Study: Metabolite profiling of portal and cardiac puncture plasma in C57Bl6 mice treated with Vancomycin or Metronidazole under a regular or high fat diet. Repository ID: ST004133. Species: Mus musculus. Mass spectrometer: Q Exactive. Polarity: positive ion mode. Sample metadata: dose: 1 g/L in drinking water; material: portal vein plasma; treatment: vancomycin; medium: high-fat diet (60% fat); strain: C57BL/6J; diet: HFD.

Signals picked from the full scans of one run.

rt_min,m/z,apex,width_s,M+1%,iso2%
6.34,457.309,1.6e5,2,-,-
6.34,141.065,5.2e5,3,-,-
6.34,83.060,4.8e5,20,-,-
6.34,606.420,1.9e5,2,-,-
6.35,132.101,4.0e5,4,-,-
6.35,327.065,2.6e6,4,10,-
6.35,476.303,1.4e6,4,24,5
6.35,100.111,1.9e5,5,-,-
6.36,438.295,4.3e5,3,23,-
6.36,173.200,1.9e5,8,-,-
6.36,349.047,1.9e5,2,-,-
6.36,87.055,1.9e5,6,-,-
6.37,423.268,2.0e5,3,-,-
6.37,261.129,1.6e5,3,-,-
6.37,349.119,3.0e5,3,25,-
6.37,365.102,2.0e5,5,-,-
6.37,528.110,1.7e5,1,-,-
6.37,481.258,1.7e5,2,-,-
6.37,259.073,1.6e5,3,-,-
6.38,527.293,8.3e5,3,13,-
6.38,548.271,2.4e5,2,20,-
6.38,479.293,9.4e5,3,-,-
6.38,122.096,3.2e5,18,-,-
6.38,500.272,2.8e5,3,-,-
6.38,204.057,1.0e6,5,-,-
6.38,281.111,1.9e5,3,-,-
6.39,140.999,3.2e5,6,-,-
6.39,196.153,1.8e5,10,-,-
6.39,565.279,5.7e5,4,-,-
6.39,561.327,4.3e5,5,25,-
6.39,524.272,3.2e5,3,33,-
6.40,138.091,6.1e5,4,-,-
6.40,626.121,6.0e5,4,-,-
6.40,504.304,5.1e5,3,-,-
6.40,426.081,3.9e5,4,-,-
6.40,121.087,3.2e5,3,-,-
6.40,296.093,2.7e5,2,-,-
6.40,80.020,2.3e5,7,-,-
6.40,514.610,1.8e5,2,60,-
6.41,560.323,1.5e6,6,-,-
6.41,121.064,1.1e6,4,13,-
6.41,425.078,2.0e6,4,-,-
6.41,104.061,8.7e5,4,-,-
6.41,387.081,5.6e5,1,-,-
6.41,167.015,3.5e5,5,-,-
6.41,103.053,3.0e5,2,-,-
6.41,116.106,2.4e5,16,-,-
6.41,627.123,2.3e5,3,-,-
6.41,796.576,2.3e5,3,27,-
6.41,496.373,1.9e5,2,-,-
6.41,256.174,1.8e5,4,-,-
6.41,544.166,1.7e5,4,-,-
6.41,114.066,1.7e5,2,-,-
6.41,112.050,1.7e5,1,-,-
6.41,224.034,1.6e5,3,-,-
6.42,246.015,1.2e6,6,-,-
6.42,217.103,3.0e5,7,-,-
6.42,427.074,2.4e5,5,-,-
6.42,480.306,2.6e6,3,22,-
6.42,447.060,3.2e5,2,-,-
6.42,258.190,2.2e5,3,-,-
6.42,114.091,2.1e5,8,-,-
6.42,207.146,1.8e5,2,-,-
6.42,316.209,1.8e5,2,-,-
6.42,220.062,1.6e5,4,-,-
6.42,128.081,2.0e5,2,-,-
6.42,130.060,1.7e5,3,-,-
6.42,653.420,1.6e5,4,-,-
6.43,512.464,2.6e5,3,42,-
6.43,100.075,2.4e5,13,-,-
6.43,88.112,9.1e5,6,10,-
6.43,151.096,6.0e5,18,-,-
6.43,120.079,2.2e5,1,-,-
6.43,468.306,1.7e5,3,-,-
6.44,102.127,1.5e6,14,-,-
6.44,264.050,6.9e5,3,-,-
6.44,204.058,5.3e5,6,-,-
6.44,768.546,3.2e5,3,41,-
6.44,244.225,3.1e5,3,-,-
6.44,272.231,2.6e5,3,-,-
6.44,711.266,1.8e5,2,-,-
6.45,140.999,3.7e5,11,-,-
6.45,500.272,3.6e5,3,14,-
6.45,315.135,1.2e6,3,15,-
6.45,182.984,4.1e5,10,-,-
6.46,441.279,3.4e5,3,18,-
6.46,385.376,3.3e5,2,-,-
6.46,391.281,2.2e5,19,20,-
6.47,443.294,1.6e6,3,24,-
6.47,476.271,6.9e5,3,24,-
6.47,762.459,3.5e5,3,49,-
6.47,617.349,5.8e5,3,48,-
6.47,220.135,4.0e5,3,-,-
6.47,77.293,3.5e5,3,-,-
6.47,167.153,2.8e5,16,-,-
6.48,639.331,7.5e5,2,42,-
6.48,120.080,1.6e6,3,12,-
6.48,300.199,2.6e5,16,-,-
6.48,661.313,2.3e5,3,-,-
6.49,409.288,1.8e6,5,31,-
6.49,353.142,9.2e5,4,21,-
6.49,312.186,3.1e5,3,-,-
6.49,156.137,1.7e5,4,-,-
6.49,126.054,1.6e5,7,-,-
6.49,394.182,1.0e6,5,-,-
6.49,264.194,2.1e5,4,-,-
6.50,449.281,1.9e6,5,23,-
6.50,90.275,2.2e5,3,-,-
6.50,218.047,2.2e5,3,-,-
6.50,86.096,1.7e5,3,-,-
6.50,421.129,1.7e5,3,-,-
6.51,128.106,4.3e5,6,-,-
6.51,106.823,3.2e5,6,-,-
6.51,396.179,3.1e5,5,-,-
6.51,395.186,2.1e5,3,-,-
6.51,114.065,7.0e5,1,-,-
6.51,171.148,6.9e5,17,-,-
6.51,156.101,5.2e5,5,9,-
6.52,272.206,9.6e5,5,-,-
6.52,214.154,5.5e5,5,-,-
6.52,254.196,1.6e5,6,-,-
6.52,100.111,7.3e5,4,5,-
6.52,146.153,3.5e5,3,-,-
6.53,205.047,2.2e5,5,-,-
6.53,365.113,1.7e5,3,-,-
6.53,101.070,9.2e5,11,4,-
6.53,124.086,5.7e5,17,-,-
6.53,198.184,4.7e5,21,15,-
6.53,173.077,3.5e5,4,-,-
6.54,87.055,2.0e5,4,-,-
6.55,102.127,1.6e6,3,-,-
6.55,115.069,1.3e6,1,-,-
6.55,399.305,9.5e5,3,19,-
6.55,90.976,5.1e5,6,-,-
6.55,217.103,2.0e5,4,-,-
6.55,196.153,1.7e5,4,-,-
6.55,136.047,2.5e6,1,-,-
6.55,204.040,3.3e5,4,-,-
6.55,143.153,2.7e5,10,-,-
6.55,123.091,2.0e5,6,-,-
6.56,201.068,5.6e5,3,-,-
6.56,288.215,3.9e5,4,19,-
6.56,200.073,4.9e5,3,-,-
6.57,289.044,6.0e5,3,5,46
6.57,160.132,2.2e5,3,-,-
6.57,520.329,9.5e5,3,31,8
6.57,456.402,2.6e5,2,36,-
6.57,204.058,2.4e5,3,-,-
6.58,790.565,2.3e6,3,51,-
6.58,249.105,1.3e6,3,-,-
6.58,790.602,1.2e6,2,54,11
6.58,86.071,4.3e5,3,-,-
6.58,376.163,3.7e5,3,23,-
6.58,609.303,1.9e5,3,-,-
6.58,115.062,8.6e5,3,-,-
6.58,489.222,5.1e5,3,-,-
6.58,467.240,2.4e5,2,-,-
6.58,155.080,2.4e5,3,-,-
6.59,354.182,1.9e6,3,19,5
6.59,604.349,1.0e6,5,27,8
6.59,454.386,3.0e5,3,33,-
6.59,780.617,1.7e5,3,61,-
6.60,340.282,1.7e5,2,-,-
6.60,173.070,5.1e5,3,12,-
6.60,415.300,5.1e5,3,20,-
6.60,204.058,1.7e5,3,-,-
6.61,86.949,6.6e5,1,-,-
6.61,86.948,3.9e5,1,-,-
6.61,87.060,1.6e5,1,-,-
6.62,794.597,2.7e6,5,48,-
6.63,448.339,3.5e5,3,36,-
6.63,427.386,2.5e5,4,-,-
6.64,792.581,1.3e6,3,51,-
6.64,146.091,3.4e5,3,-,-
6.64,792.544,2.8e5,3,-,-
6.64,132.080,2.6e5,2,-,-
6.64,249.059,2.2e5,3,-,-
6.65,796.612,1.1e6,4,44,13
6.65,159.091,8.0e5,3,15,-
6.65,146.059,3.6e5,3,-,-
6.65,794.560,2.7e5,4,49,-
6.65,206.093,2.1e5,3,-,-
6.65,195.638,4.3e5,3,-,-
6.65,87.172,4.1e5,3,-,-
6.65,227.078,3.7e5,2,-,-
6.65,157.075,1.8e5,4,-,-
6.66,87.060,2.2e6,2,-,-
6.66,428.371,1.5e6,3,29,6
6.66,793.549,2.1e5,2,-,-
6.66,195.889,1.8e5,2,-,-
6.66,140.999,1.8e5,3,-,-
6.67,87.508,9.8e5,1,-,-
6.67,768.546,5.7e5,3,41,-
6.67,783.624,5.7e5,3,57,-
6.67,798.588,5.6e5,5,-,-
6.68,74.096,2.8e6,7,-,-
6.68,742.569,1.3e6,3,-,-
6.68,234.068,2.7e5,3,-,-
6.68,778.530,2.2e5,4,73,-
6.68,87.174,1.5e6,3,-,-
